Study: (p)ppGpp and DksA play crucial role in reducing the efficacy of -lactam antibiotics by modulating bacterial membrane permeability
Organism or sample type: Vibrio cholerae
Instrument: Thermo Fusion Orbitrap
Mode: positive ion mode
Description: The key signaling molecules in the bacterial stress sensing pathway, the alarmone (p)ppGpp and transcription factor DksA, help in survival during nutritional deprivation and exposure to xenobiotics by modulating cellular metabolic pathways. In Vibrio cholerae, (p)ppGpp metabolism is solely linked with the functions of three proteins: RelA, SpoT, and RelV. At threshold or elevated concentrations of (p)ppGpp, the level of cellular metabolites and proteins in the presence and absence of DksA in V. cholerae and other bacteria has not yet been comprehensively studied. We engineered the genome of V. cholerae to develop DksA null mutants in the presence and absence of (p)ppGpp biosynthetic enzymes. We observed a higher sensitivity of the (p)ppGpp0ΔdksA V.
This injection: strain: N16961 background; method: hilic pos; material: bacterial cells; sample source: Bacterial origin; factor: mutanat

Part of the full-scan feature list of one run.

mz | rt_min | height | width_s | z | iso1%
827.6249 | 0.16 | 5.0e3 | 18 | - | -
447.2419 | 0.19 | 5.0e3 | 18 | - | -
200.0231 | 0.28 | 5.0e3 | 37 | - | -
682.4873 | 0.31 | 5.6e3 | 7 | - | -
151.0965 | 0.34 | 5.0e3 | 35 | - | -
294.8341 | 0.34 | 4.7e3 | 19 | - | -
372.6585 | 0.43 | 5.8e3 | 46 | - | -
205.0859 | 0.43 | 4.8e3 | 48 | - | -
123.0918 | 0.46 | 5.1e3 | 25 | - | -
276.2535 | 0.49 | 5.8e3 | 39 | - | -
199.2057 | 0.52 | 5.4e3 | 46 | - | -
928.3524 | 0.52 | 5.0e3 | 21 | - | -
509.5777 | 0.55 | 7.1e3 | 32 | - | -
805.7343 | 0.57 | 5.1e3 | 18 | - | -
133.0860 | 0.57 | 4.8e3 | 18 | - | -
263.2493 | 0.60 | 6.3e3 | 39 | - | -
342.6831 | 0.60 | 5.3e3 | 7 | - | -
782.8074 | 0.60 | 4.6e3 | 9 | - | -
567.5364 | 0.63 | 5.2e3 | 34 | - | -
226.1591 | 0.63 | 4.6e3 | 39 | - | -
912.3786 | 0.66 | 5.6e3 | 12 | - | -
941.2930 | 0.66 | 4.8e3 | 41 | - | -
467.1679 | 0.66 | 4.8e3 | 19 | - | -
538.1628 | 0.69 | 5.8e3 | 19 | - | -
907.4233 | 0.69 | 5.1e3 | 19 | - | -
351.3300 | 0.69 | 5.0e3 | 43 | - | -
627.4923 | 0.72 | 5.1e3 | 14 | - | -
967.1773 | 0.72 | 5.0e3 | 14 | - | -
274.2459 | 0.72 | 4.8e3 | 23 | - | -
682.4872 | 0.72 | 4.7e3 | 25 | - | -
405.6946 | 0.75 | 6.1e3 | 25 | - | -
612.1820 | 0.75 | 5.4e3 | 18 | - | -
491.2683 | 0.75 | 5.3e3 | 23 | - | -
343.2247 | 0.75 | 5.1e3 | 19 | - | -
98.0602 | 0.78 | 5.6e3 | 14 | - | -
909.3448 | 0.78 | 5.3e3 | 43 | - | -
978.1248 | 0.78 | 5.0e3 | 11 | - | -
614.4499 | 0.78 | 4.8e3 | 12 | - | -
968.2147 | 0.78 | 4.7e3 | 19 | - | -
371.1057 | 0.87 | 6.1e4 | 7 | - | -
